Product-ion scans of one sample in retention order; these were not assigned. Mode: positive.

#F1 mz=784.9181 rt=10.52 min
783.375;0.36
768.282;0.33
767.399;0.63
765.374;1.00
755.085;0.55
748.491;0.34
723.389;0.38
701.353;0.50
679.147;0.44
671.402;0.43
656.867;0.35
624.553;0.48
622.148;0.38
587.897;0.45
564.237;0.47
540.991;0.54
507.027;0.55
474.090;0.32
456.118;0.61
440.061;0.52
407.022;0.46
395.124;0.52

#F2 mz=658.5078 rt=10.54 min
642.616;0.37
642.084;0.23
641.359;1.00
640.404;0.68
639.633;0.36
639.253;0.56
623.307;0.30
601.178;0.21
576.465;0.25
576.067;0.21
572.335;0.27
483.054;0.22
471.147;0.21
458.999;0.25
386.022;0.35
380.087;0.34
357.772;0.25
345.026;0.61
337.209;0.26
335.016;0.31
305.054;0.21
223.084;0.29

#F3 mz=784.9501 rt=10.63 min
768.398;0.48
767.408;0.51
766.288;0.32
765.378;0.84
723.407;0.38
721.416;0.34
701.359;0.30
701.144;0.26
700.901;0.26
665.337;0.28
655.116;0.26
612.198;0.76
599.365;0.49
587.241;0.26
581.265;1.00
552.647;0.27
539.928;0.28
497.147;0.29
456.116;0.40
412.988;0.92
352.925;0.48
220.891;0.26

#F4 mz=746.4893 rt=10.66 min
729.495;0.06
729.244;0.05
728.416;0.05
727.742;0.04
727.308;0.15
726.649;0.03
663.869;0.03
557.179;0.03
548.127;0.16
547.142;1.00
541.118;0.03
529.086;0.04
523.128;0.03
503.166;0.06
481.023;0.03
467.115;0.04
459.091;0.03
455.257;0.03
396.925;0.05
372.997;0.05
353.025;0.03
309.044;0.03

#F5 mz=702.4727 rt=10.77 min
685.573;0.05
684.655;0.10
684.352;0.04
683.590;0.52
682.593;1.00
668.397;0.04
666.831;0.04
666.248;0.04
664.684;0.03
664.487;0.16
629.627;0.05
628.428;0.04
504.061;0.15
503.128;0.82
459.011;0.07
440.206;0.04
408.928;0.04
353.013;0.04
335.147;0.04
308.972;0.04
282.288;0.05
282.016;0.04

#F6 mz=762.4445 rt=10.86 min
745.312;0.13
744.944;0.04
744.367;0.40
743.411;0.08
743.020;0.04
742.294;0.07
672.447;0.03
408.944;0.19
407.950;1.00
405.939;0.11
379.073;0.09
377.986;0.24
376.980;0.03
375.975;0.03
335.979;0.04
335.027;0.31
333.963;0.54
333.000;0.03
331.979;0.05
276.835;0.03
266.956;0.06
235.964;0.03

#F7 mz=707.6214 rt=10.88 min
690.445;0.75
689.350;0.68
688.338;0.55
687.371;0.78
671.369;0.57
670.370;0.54
663.475;0.70
663.030;0.45
662.395;0.70
626.320;0.57
625.096;0.56
607.218;0.50
576.117;0.49
525.109;0.73
520.147;0.41
424.772;0.50
412.973;1.00
411.985;0.88
389.975;0.41
336.902;0.49
295.147;0.93
264.991;0.44

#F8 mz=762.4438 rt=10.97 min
745.401;0.23
744.726;0.04
744.386;0.46
744.057;0.25
743.532;0.10
743.228;0.14
742.266;0.05
729.425;0.05
679.192;0.03
408.953;0.20
407.979;1.00
406.975;0.05
406.007;0.10
379.022;0.07
377.967;0.27
375.935;0.05
336.041;0.08
334.987;0.24
333.978;0.57
333.005;0.10
332.006;0.09
261.928;0.03

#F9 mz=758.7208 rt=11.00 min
742.486;0.07
741.460;0.27
740.427;0.65
739.481;1.00
711.409;0.07
578.293;0.07
577.349;0.08
575.403;0.06
559.271;0.08
496.120;0.07
481.083;0.08
466.867;0.07
460.943;0.08
459.017;0.11
405.884;0.08
405.024;0.12
404.055;0.15
379.209;0.07
332.037;0.13
330.974;0.11
326.991;0.07
318.148;0.07

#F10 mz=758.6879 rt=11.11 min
741.478;0.58
740.394;1.00
713.520;0.32
679.391;0.30
678.176;0.37
675.272;0.42
674.897;0.33
674.193;0.33
641.397;0.27
592.949;0.35
591.901;0.52
582.432;0.48
577.960;0.28
572.318;0.33
506.053;0.41
485.240;0.34
459.179;0.29
445.930;0.31
427.178;0.26
404.057;0.39
382.928;0.25
300.889;0.25

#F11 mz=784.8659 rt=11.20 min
782.462;1.00
781.667;0.37
767.353;0.81
766.614;0.62
766.453;0.66
764.348;0.43
739.540;0.33
700.398;0.46
602.376;0.47
599.366;0.37
540.942;0.62
524.168;0.38
523.191;0.30
522.928;0.36
495.055;0.67
473.067;0.48
449.834;0.33
421.992;0.34
330.178;0.32
261.961;0.80
244.008;0.73
234.082;0.36

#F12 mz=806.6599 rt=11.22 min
789.538;0.03
788.481;0.04
748.429;0.05
747.431;0.13
723.148;0.04
647.245;0.11
646.244;0.33
645.233;1.00
624.499;0.04
623.453;0.13
613.290;0.09
592.215;0.07
591.211;0.19
547.106;0.05
546.168;0.10
545.125;0.33
491.053;0.03
401.994;0.08
384.978;0.15
383.991;0.58
283.972;0.06
266.026;0.09

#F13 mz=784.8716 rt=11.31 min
782.521;0.67
781.520;0.44
780.520;0.51
779.475;0.57
766.430;0.22
765.382;0.38
764.500;0.43
753.428;0.24
707.386;0.25
702.122;0.49
701.324;0.33
699.395;0.19
669.272;0.31
655.241;0.25
599.486;0.29
504.170;1.00
502.228;0.29
494.171;0.22
491.221;0.67
398.039;0.28
374.866;0.25
256.053;0.30

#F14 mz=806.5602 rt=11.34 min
790.398;0.44
789.484;0.33
788.211;0.23
787.492;0.52
786.591;0.28
771.490;0.25
761.430;0.20
748.420;0.67
747.393;0.74
724.175;0.23
723.111;0.54
647.189;0.24
645.208;0.89
624.385;0.38
623.432;1.00
621.213;0.20
592.297;0.26
591.246;0.49
545.088;0.30
528.138;0.23
449.153;0.21
383.990;0.62

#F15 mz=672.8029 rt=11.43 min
655.351;0.16
654.411;0.06
653.393;0.11
575.279;0.03
545.368;0.02
542.239;0.03
532.242;0.03
521.184;0.04
503.022;0.04
501.053;0.03
491.241;0.02
460.096;0.14
459.049;1.00
452.272;0.03
441.982;0.03
436.116;0.03
414.946;0.05
391.111;0.02
344.931;0.03
327.001;0.03
308.914;0.06
265.035;0.04

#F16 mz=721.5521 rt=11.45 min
705.346;0.48
704.660;0.48
704.430;0.83
703.455;0.75
702.337;0.88
684.532;0.52
684.219;0.60
678.097;0.59
645.491;0.62
639.111;1.00
637.423;0.72
633.303;0.57
628.512;0.80
620.303;0.56
545.491;0.52
525.150;0.83
441.147;0.49
424.972;0.57
423.122;0.91
422.053;0.67
386.410;0.57
313.028;0.73

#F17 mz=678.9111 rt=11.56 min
677.390;0.56
676.314;0.43
659.074;0.04
645.462;0.05
599.189;0.10
598.178;0.48
597.183;1.00
580.167;0.05
579.207;0.05
564.198;0.06
563.184;0.17
549.151;0.04
462.980;0.05
462.098;0.06
461.847;0.06
461.033;0.32
449.054;0.03
396.025;0.07
354.083;0.03
349.931;0.04
336.008;0.07
328.933;0.03

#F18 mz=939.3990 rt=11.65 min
922.770;0.02
922.377;0.02
920.734;0.02
919.346;0.02
905.510;0.02
895.432;0.02
785.301;0.02
771.020;0.02
660.422;0.10
659.382;0.03
658.220;0.03
657.431;0.02
656.369;0.02
631.232;0.04
609.337;0.02
482.128;0.22
481.146;1.00
480.200;0.02
356.928;0.02
356.004;0.03
354.988;0.03
336.949;0.01

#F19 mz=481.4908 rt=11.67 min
465.240;0.02
462.396;0.01
451.084;0.03
445.148;0.02
423.054;0.03
420.866;0.03
405.116;0.05
373.241;0.08
357.031;0.11
355.973;0.17
355.060;1.00
339.202;0.10
325.147;0.03
316.115;0.04

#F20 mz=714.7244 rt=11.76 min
698.332;0.10
697.436;0.37
696.861;0.04
696.379;1.00
695.527;0.07
695.182;0.07
641.301;0.29
640.998;0.03
640.379;0.39
639.565;0.03
624.319;0.03
623.371;0.04
622.368;0.03
575.418;0.21
532.304;0.03
433.069;0.04
428.022;0.03
402.391;0.03
366.038;0.04
334.070;0.03
313.139;0.02
310.003;0.03

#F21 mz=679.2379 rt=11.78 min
677.624;0.22
677.294;1.00
662.705;0.17
662.338;0.40
661.332;0.53
660.244;0.15
659.282;0.38
617.548;0.23
598.173;0.15
592.460;0.18
590.310;0.27
551.290;0.34
512.053;0.30
503.203;0.25
407.024;0.20
381.048;0.16
364.947;0.16
351.109;0.21
347.961;0.24
346.990;0.16
305.037;0.15
253.982;0.19

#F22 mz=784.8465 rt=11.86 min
782.896;0.35
782.509;0.93
782.148;0.25
781.927;0.43
781.520;1.00
779.433;0.35
768.640;0.57
766.339;0.35
765.488;0.36
764.578;0.37
747.470;0.32
700.371;0.81
695.585;0.27
644.175;0.35
629.366;0.37
531.210;0.28
522.391;0.29
505.071;0.30
504.282;0.37
502.113;0.46
471.054;0.28
354.930;0.25

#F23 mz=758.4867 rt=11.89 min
756.600;0.25
741.393;0.29
740.426;0.27
739.423;0.35
738.567;1.00
727.547;0.20
704.446;0.27
690.397;0.20
677.180;0.22
676.475;0.20
676.213;0.37
675.275;0.56
675.026;0.25
664.230;0.19
599.296;0.22
595.835;0.24
573.395;0.26
529.053;0.22
504.268;0.22
479.078;0.19
461.869;0.20
340.209;0.21

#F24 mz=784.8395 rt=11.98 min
782.631;0.41
782.422;0.67
779.478;0.87
768.470;0.43
767.546;0.74
765.236;0.55
764.449;0.47
746.653;0.41
741.304;0.36
739.464;0.47
739.299;0.43
726.678;0.41
703.313;0.52
701.261;0.54
599.407;0.74
529.171;0.39
522.231;0.45
521.161;0.40
520.224;0.37
504.234;0.36
471.046;1.00
411.010;0.43

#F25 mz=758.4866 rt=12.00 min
756.588;0.63
741.512;1.00
741.314;0.59
740.490;0.55
739.478;0.96
739.255;0.73
738.465;0.31
714.484;0.29
712.249;0.34
710.991;0.39
677.261;0.49
675.996;0.29
675.213;0.57
612.210;0.39
582.399;0.34
558.772;0.37
478.965;0.46
463.119;0.44
461.118;0.49
442.313;0.33
343.089;0.29
333.099;0.44

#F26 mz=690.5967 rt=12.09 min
673.543;0.04
607.172;0.05
579.235;0.06
578.224;0.14
577.210;0.48
565.146;0.05
564.189;0.18
563.186;0.93
492.004;0.04
491.041;0.11
477.155;0.13
464.111;0.06
463.073;0.34
367.989;0.12
354.072;0.05
351.016;0.13
350.017;1.00
337.047;0.11
336.029;0.51
250.008;0.06
232.020;0.13
217.985;0.04

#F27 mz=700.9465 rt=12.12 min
684.619;0.12
683.566;0.41
682.645;1.00
681.523;0.03
666.500;0.03
665.527;0.04
664.632;0.19
647.616;0.02
646.695;0.02
634.583;0.01
498.400;0.01
442.240;0.01
323.031;0.01
282.199;0.03

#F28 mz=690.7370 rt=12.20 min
671.374;0.04
579.235;0.07
578.204;0.11
577.231;0.70
565.215;0.09
564.208;0.21
563.220;0.97
549.463;0.03
481.111;0.04
477.103;0.13
464.069;0.06
463.075;0.28
368.017;0.09
353.980;0.04
351.979;0.04
351.010;0.21
350.017;1.00
337.009;0.09
335.972;0.40
249.914;0.06
232.018;0.12
217.986;0.07

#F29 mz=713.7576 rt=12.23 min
697.439;0.02
696.431;0.03
695.512;0.02
694.498;0.04
677.500;0.02
670.455;0.03
670.238;0.03
669.295;0.35
668.334;1.00
667.584;0.03
632.898;0.02
628.270;0.02
614.009;0.02
541.196;0.03
459.177;0.05
457.095;0.02
283.100;0.03
281.991;0.02
227.871;0.02
213.964;0.02
210.031;0.15
195.997;0.02

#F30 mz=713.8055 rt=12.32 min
696.396;0.20
695.454;0.50
694.386;0.22
670.481;0.12
669.341;0.51
668.334;1.00
667.421;0.13
652.178;0.11
641.421;0.10
633.400;0.13
630.178;0.15
458.158;0.10
441.136;0.10
437.122;0.11
436.001;0.12
433.005;0.31
425.116;0.11
354.023;0.10
350.086;0.16
323.147;0.13
294.185;0.15
209.878;0.12

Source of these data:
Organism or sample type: Fungi
Instrument: amaZon X
Preparation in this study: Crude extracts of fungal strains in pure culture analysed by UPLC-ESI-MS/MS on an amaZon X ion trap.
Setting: root endosphere isolate
Method: UPLC-ESI-MS/MS, amaZon X
Material: crude extract of pure fungal culture
Dataset: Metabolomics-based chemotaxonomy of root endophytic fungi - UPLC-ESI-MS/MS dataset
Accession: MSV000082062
